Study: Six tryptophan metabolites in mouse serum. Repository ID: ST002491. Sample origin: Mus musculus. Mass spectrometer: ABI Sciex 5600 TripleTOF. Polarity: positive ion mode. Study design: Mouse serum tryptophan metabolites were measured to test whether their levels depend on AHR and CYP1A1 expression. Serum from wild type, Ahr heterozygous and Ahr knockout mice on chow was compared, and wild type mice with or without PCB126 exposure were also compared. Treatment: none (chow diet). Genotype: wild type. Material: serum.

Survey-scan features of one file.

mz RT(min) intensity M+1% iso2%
594.4156 14.03 2.7e3 - -
558.4013 14.07 2.7e3 - -
541.8766 14.07 2.6e3 49 -
596.2603 14.12 2.4e3 - -
688.9704 14.12 2.2e3 - -
675.4668 14.16 2.8e3 - -
653.9609 14.16 2.4e3 - -
742.4707 14.16 2.2e3 - -
608.4150 14.16 1.8e3 - -
532.3277 14.16 1.0e3 - -
666.9585 14.20 2.7e3 - -
753.4734 14.20 2.2e3 - -
486.3269 14.25 2.1e3 - -
505.8589 14.25 1.9e3 - -
298.1444 14.38 2.9e3 - -
537.8058 14.38 2.4e3 - -
717.9950 14.38 2.1e3 - -
727.0106 14.38 1.6e3 - -
698.4561 14.42 2.5e3 - -
821.5473 14.42 1.5e3 - -
566.4148 14.46 2.8e3 - -
556.8947 14.46 2.8e3 - -
731.4593 14.46 2.8e3 - -
665.4444 14.46 2.3e3 - -
464.3098 14.46 2.2e3 - -
453.2904 14.46 1.7e3 - -
695.9784 14.46 1.7e3 - -
548.8818 14.46 1.6e3 - -
384.2407 14.46 1.0e3 - -
548.8506 14.51 2.5e3 - -
782.4988 14.51 2.1e3 - -
469.1826 14.55 2.8e3 - -
591.5736 14.55 2.4e3 - -
839.5658 14.59 1.9e3 - -
761.5020 14.59 1.8e3 - -
654.9327 14.63 2.4e3 - -
760.4834 14.68 2.7e3 113 -
521.3826 14.68 2.3e3 - -
454.2922 14.68 2.2e3 - -
608.4306 14.68 2.2e3 - -
660.4675 14.68 2.0e3 67 -
537.8613 14.68 1.9e3 - -
512.8672 14.68 1.8e3 - -
771.4979 14.68 1.2e3 - -
484.3181 14.68 7.2e2 - -
515.3472 14.72 2.9e3 - -
632.4164 14.72 2.6e3 86 -
576.3731 14.72 2.3e3 - -
504.8263 14.72 2.2e3 - -
782.9963 14.72 2.2e3 74 -
749.4902 14.72 2.0e3 - -
629.9427 14.72 1.6e3 81 -
607.9296 14.72 1.5e3 - -
500.3105 14.72 1.3e3 - -
615.3983 14.72 1.2e3 - -
591.3813 14.76 2.7e3 - -
610.4039 14.76 2.4e3 91 -
616.4394 14.76 2.3e3 - -
795.5370 14.76 2.1e3 - -
397.1814 14.76 1.3e3 - -
580.3606 14.81 2.9e3 - -
501.8457 14.81 2.8e3 - -
493.3336 14.81 1.9e3 36 -
711.4995 14.81 1.2e3 - -
569.3778 14.81 6.6e2 - -
588.3919 14.85 2.7e3 53 -
577.9030 14.85 1.6e3 - -
585.9143 14.85 1.5e3 88 -
563.3560 14.85 1.3e3 - -
702.9858 14.85 9.9e2 118 -
504.3529 14.85 8.8e2 - -
684.4542 14.85 8.5e2 - -
122.9630 14.85 7.8e2 - -
68.0111 14.85 6.9e2 - -
507.3238 14.89 2.3e3 - -
594.4278 14.89 1.3e3 - -
547.0237 14.89 1.1e3 - -
555.3880 14.94 1.9e3 47 -
482.3120 14.94 1.7e3 - -
479.8339 14.94 1.2e3 - -
574.8919 14.98 2.9e3 104 -
577.7509 14.98 2.6e3 - -
303.1513 14.98 2.1e3 - -
706.4702 14.98 1.4e3 - -
683.9587 14.98 1.3e3 - -
809.5370 14.98 1.3e3 - -
831.5514 14.98 1.0e3 61 -
625.4015 14.98 9.8e2 - -
701.4527 14.98 8.9e2 - -
680.9746 15.02 2.4e3 - -
787.0246 15.02 2.0e3 - -
733.5103 15.02 1.9e3 - -
563.9013 15.02 1.8e3 63 -
937.6814 15.02 1.7e3 - -
936.6758 15.02 1.2e3 - -
675.4376 15.02 7.9e2 - -
552.8800 15.07 2.3e3 - -
659.4551 15.07 1.9e3 - -
566.3789 15.07 1.8e3 71 -
353.1565 15.07 1.5e3 - -
683.4488 15.07 1.4e3 - -
892.6474 15.07 1.1e3 - -
555.3586 15.11 2.2e3 - -
661.4390 15.11 2.0e3 53 -
639.4242 15.11 1.9e3 - -
481.3251 15.11 9.8e2 - -
645.4620 15.15 2.9e3 - -
767.4870 15.15 2.5e3 93 -
743.5000 15.15 2.2e3 68 -
565.5133 15.15 2.0e3 - -
480.1311 15.15 2.0e3 - -
577.5119 15.15 1.9e3 - -
529.4940 15.15 1.9e3 - -
795.6093 15.15 1.8e3 - -
637.4493 15.15 1.7e3 - -
707.1621 15.15 1.7e3 - -
667.4726 15.15 1.6e3 80 -
185.1513 15.15 1.5e3 - -
636.9463 15.15 1.4e3 - -
383.3271 15.15 1.3e3 - -
228.1946 15.15 1.2e3 - -
617.5061 15.15 1.2e3 - -
467.3702 15.15 1.2e3 - -
281.2464 15.15 9.0e2 - -
495.3588 15.15 8.9e2 - -
689.4886 15.20 2.5e3 - -
717.4581 15.20 2.4e3 - -
213.1837 15.20 2.4e3 - -
649.4958 15.20 2.3e3 57 -
324.2877 15.20 2.3e3 - -
897.6020 15.20 2.3e3 - -
799.5967 15.20 2.3e3 - -
227.1997 15.20 2.2e3 - -
199.1678 15.20 2.1e3 - -
603.5295 15.20 2.1e3 - -
785.5816 15.20 2.0e3 - -
685.4357 15.20 2.0e3 - -
755.5729 15.20 2.0e3 - -
393.2953 15.20 2.0e3 - -
797.5863 15.20 1.9e3 - -
790.0020 15.20 1.8e3 - -
526.3048 15.20 1.8e3 - -
941.6977 15.20 1.7e3 - -
354.1828 15.20 1.7e3 - -
945.7278 15.20 1.6e3 - -
409.1598 15.20 1.6e3 - -
250.1761 15.20 1.6e3 - -
335.1236 15.20 1.5e3 - -
733.4896 15.20 1.5e3 - -
627.5292 15.20 1.5e3 - -
709.1598 15.20 1.5e3 - -
395.2137 15.20 1.4e3 - -
675.5116 15.20 1.4e3 - -
873.6721 15.20 1.4e3 - -
542.3172 15.20 1.4e3 - -
241.2148 15.20 1.4e3 - -
349.2718 15.20 1.3e3 - -
336.1800 15.20 1.3e3 - -
649.4324 15.20 1.3e3 - -
209.1884 15.20 1.2e3 - -
482.1285 15.20 1.2e3 - -
171.1365 15.20 1.2e3 - -
743.5692 15.20 1.2e3 - -
789.4974 15.20 1.2e3 - -
805.6048 15.20 1.2e3 - -
929.7222 15.20 1.1e3 - -
885.0618 15.20 1.1e3 - -
791.5949 15.20 1.0e3 - -
853.5746 15.24 2.7e3 - -
617.4147 15.24 2.6e3 71 -
765.0125 15.24 2.6e3 92 -
715.5446 15.24 2.2e3 - -
413.2619 15.24 2.2e3 - -
443.3324 15.24 1.9e3 - -
695.4442 15.24 1.7e3 - -
544.8691 15.24 1.7e3 74 -
334.0054 15.24 1.6e3 - -
833.5352 15.24 1.6e3 - -
795.5159 15.24 1.6e3 - -
657.5010 15.24 1.5e3 - -
628.4333 15.24 1.5e3 - -
943.7159 15.24 1.5e3 - -
553.3818 15.24 1.5e3 - -
734.4804 15.24 1.5e3 - -
568.3355 15.24 1.5e3 - -
288.1506 15.24 1.4e3 - -
658.9620 15.24 1.3e3 - -
321.2079 15.24 1.3e3 - -
478.1342 15.24 1.3e3 - -
643.5227 15.24 1.2e3 - -
863.0504 15.24 1.1e3 - -
663.4442 15.24 9.4e2 - -
949.7619 15.24 7.9e2 - -
839.6315 15.28 2.8e3 65 -
745.4775 15.28 2.4e3 102 -
678.4332 15.28 2.0e3 - -
813.6087 15.28 1.8e3 - -
729.5580 15.28 1.4e3 - -
740.5186 15.28 1.3e3 - -
551.4969 15.28 1.3e3 - -
732.0069 15.28 1.3e3 - -
703.2112 15.28 1.2e3 - -
775.5970 15.28 8.8e2 - -
723.4602 15.33 2.2e3 75 -
720.9866 15.33 2.2e3 92 -
674.4346 15.33 2.2e3 - -
708.1626 15.33 1.6e3 - -
534.3857 15.33 1.5e3 - -
704.2055 15.33 1.1e3 - -
628.4040 15.37 2.5e3 73 -
574.3832 15.37 2.3e3 - -
530.8639 15.37 1.6e3 84 -
511.3359 15.37 1.5e3 - -
603.9110 15.41 2.0e3 85 -
341.3024 15.41 1.6e3 - -
606.8966 15.41 1.6e3 - -
690.4580 15.41 9.5e2 - -
592.9217 15.41 7.1e2 - -
646.2698 15.45 2.8e3 - -
312.1597 15.45 2.7e3 - -
506.3569 15.45 2.5e3 - -
310.1597 15.45 2.4e3 - -
595.3958 15.45 2.1e3 77 -
593.7200 15.45 1.9e3 - -
698.9690 15.45 1.8e3 84 -
606.4177 15.45 1.4e3 - -
584.4077 15.45 1.1e3 - -
702.2079 15.50 1.8e3 - -
928.7213 15.50 1.8e3 - -
730.2361 15.50 1.8e3 - -
568.3434 15.50 1.6e3 - -
686.4402 15.50 1.5e3 - -
615.3997 15.50 1.4e3 - -
84.9935 15.50 1.0e3 - -
243.8819 15.50 8.5e2 - -
701.9490 15.54 2.9e3 - -
606.3905 15.54 2.7e3 46 -
794.0300 15.54 2.1e3 - -
707.1648 15.54 2.1e3 - -
701.4507 15.54 1.7e3 56 -
678.4528 15.54 1.7e3 - -
397.1797 15.54 1.6e3 - -
371.0988 15.54 1.3e3 - -
626.4198 15.54 1.2e3 - -
126.9596 15.54 1.0e3 - -
372.1010 15.54 7.8e2 - -
601.4359 15.54 7.2e2 - -
441.2091 15.54 6.1e2 - -
676.9576 15.58 1.7e3 - -
746.5909 15.58 1.2e3 - -
796.5113 15.58 8.2e2 - -
537.0145 15.58 6.1e2 - -
124.0855 15.58 5.5e2 - -
581.8993 15.63 1.8e3 - -
676.4156 15.63 1.5e3 - -
606.8875 15.63 8.2e2 - -
663.4458 15.63 7.2e2 - -
704.2087 15.63 7.2e2 - -
546.2813 15.63 7.1e2 - -
98.9598 15.63 6.2e2 - -
579.4224 15.63 5.7e2 - -
399.3065 15.63 5.5e2 - -
519.3257 15.63 4.1e2 - -
679.4381 15.67 1.9e3 - -
584.8795 15.67 1.1e3 - -
573.3848 15.67 1.1e3 - -
718.5596 15.67 9.6e2 - -
655.4482 15.67 8.1e2 - -
631.4885 15.67 5.5e2 - -
69.9928 15.67 5.2e2 - -
473.3407 15.71 1.4e3 - -
562.3971 15.71 7.7e2 - -
627.2966 15.80 9.4e2 - -
616.0087 15.84 2.5e3 - -
531.8043 15.84 2.3e3 - -
562.3223 15.84 2.0e3 - -
797.5349 15.84 1.9e3 - -
752.9905 15.84 1.2e3 - -
535.3565 15.89 2.7e3 - -
60.0438 15.89 5.4e2 - -
563.3180 15.93 2.6e3 - -
626.2899 15.93 2.4e3 - -
341.3032 15.93 1.3e3 - -
772.0193 15.93 1.0e3 - -
646.2738 15.97 2.7e3 - -
319.1590 15.97 2.2e3 - -
627.5240 15.97 2.0e3 - -
646.4285 15.97 1.5e3 45 -
752.4799 15.97 1.0e3 - -
679.4454 15.97 4.8e2 - -
730.4722 16.02 1.8e3 - -
479.3304 16.02 1.6e3 - -
265.2506 16.02 1.5e3 - -
632.9324 16.02 1.5e3 - -
657.9287 16.02 1.3e3 - -
685.4543 16.02 1.1e3 - -
843.6216 16.02 1.0e3 - -
441.2070 16.02 9.1e2 - -
756.6284 16.02 8.7e2 - -
558.3470 16.02 7.1e2 - -
84.9936 16.02 6.8e2 - -
530.3429 16.06 2.4e3 - -
580.4287 16.06 1.7e3 - -
716.5436 16.06 7.0e2 - -
383.3284 16.10 2.1e3 - -
385.2911 16.10 1.3e3 - -
562.3629 16.10 5.0e2 - -
613.4051 16.15 9.8e2 - -
610.9208 16.15 7.3e2 - -
855.6244 16.15 4.8e2 - -
797.5852 16.15 4.7e2 - -
698.4605 16.15 4.1e2 - -
823.5541 16.15 3.6e2 - -
708.5000 16.19 8.5e2 - -
717.4945 16.19 7.0e2 - -
706.4748 16.19 6.9e2 - -
556.3573 16.19 6.3e2 - -
613.8987 16.19 5.5e2 - -
687.4727 16.19 4.7e2 - -
367.3347 16.19 3.7e2 - -
818.5472 16.23 1.4e3 42 -
511.3535 16.23 5.3e2 - -
523.2833 16.23 4.8e2 - -
602.4082 16.23 4.8e2 - -
78.9982 16.23 4.5e2 - -
611.4199 16.27 7.1e2 - -
579.5311 16.27 3.4e2 - -
719.5582 16.27 3.2e2 - -
723.4609 16.27 3.1e2 - -
337.1460 16.32 2.6e3 - -
705.9811 16.32 8.2e2 - -
758.4883 16.32 5.5e2 - -
417.2949 16.32 5.1e2 - -
261.2191 16.36 2.0e3 - -
488.3082 16.36 1.5e3 - -
333.1487 16.36 1.0e3 - -
521.3417 16.36 8.9e2 - -
708.9611 16.36 6.2e2 - -
523.3591 16.36 5.9e2 - -
589.3972 16.36 5.9e2 - -
634.4115 16.36 5.7e2 - -
796.5106 16.36 5.7e2 - -
686.9443 16.36 5.5e2 - -
801.5418 16.36 5.4e2 - -
763.5918 16.36 4.3e2 - -
245.8775 16.36 2.9e2 - -
309.2768 16.40 2.8e3 22 -
291.2662 16.40 1.6e3 - -
522.2794 16.40 1.2e3 - -
365.1960 16.40 1.0e3 - -
526.3079 16.40 9.4e2 - -
815.5935 16.40 8.4e2 - -
662.4382 16.40 7.7e2 - -
544.3362 16.40 7.4e2 - -
796.6157 16.40 6.8e2 - -
484.3651 16.40 6.7e2 - -
698.4634 16.40 6.0e2 - -
683.9663 16.40 6.0e2 134 -
439.3403 16.40 5.7e2 - -
143.9567 16.40 5.7e2 - -
419.3132 16.40 5.4e2 - -
765.6179 16.40 4.8e2 - -
761.5026 16.40 4.8e2 - -
942.6992 16.40 4.8e2 - -
747.5959 16.40 4.8e2 - -
381.3490 16.40 4.6e2 - -
716.4500 16.40 4.5e2 - -
479.3673 16.40 4.5e2 - -
665.4529 16.40 4.3e2 - -
712.5994 16.40 4.3e2 - -
249.1824 16.40 4.0e2 - -
162.0752 16.40 3.6e2 - -
667.1719 16.40 3.6e2 - -
693.4471 16.40 3.5e2 - -
265.2509 16.45 2.8e3 - -
433.2813 16.45 8.5e2 - -
441.2914 16.45 8.1e2 - -
591.3837 16.45 6.7e2 - -
108.0798 16.45 3.5e2 - -
690.4543 16.45 3.5e2 - -
469.3436 16.49 2.6e3 - -
686.4440 16.49 1.3e3 - -
533.3719 16.49 8.0e2 - -
508.4074 16.53 1.2e3 - -
804.5250 16.53 5.9e2 - -
588.9058 16.53 4.3e2 - -
432.2759 16.53 2.9e2 - -
560.3634 16.58 1.9e3 - -
672.4163 16.58 1.9e3 54 -
673.4915 16.58 7.0e2 - -
781.5079 16.58 4.9e2 - -
501.3767 16.58 4.5e2 - -
266.1713 16.58 4.0e2 - -
562.3786 16.62 1.1e3 - -
281.2450 16.62 7.9e2 - -
803.5176 16.62 4.4e2 - -
819.6169 16.62 3.1e2 - -
351.2875 16.66 2.0e3 28 -
729.5581 16.66 1.1e3 51 -
664.4468 16.66 1.1e3 - -
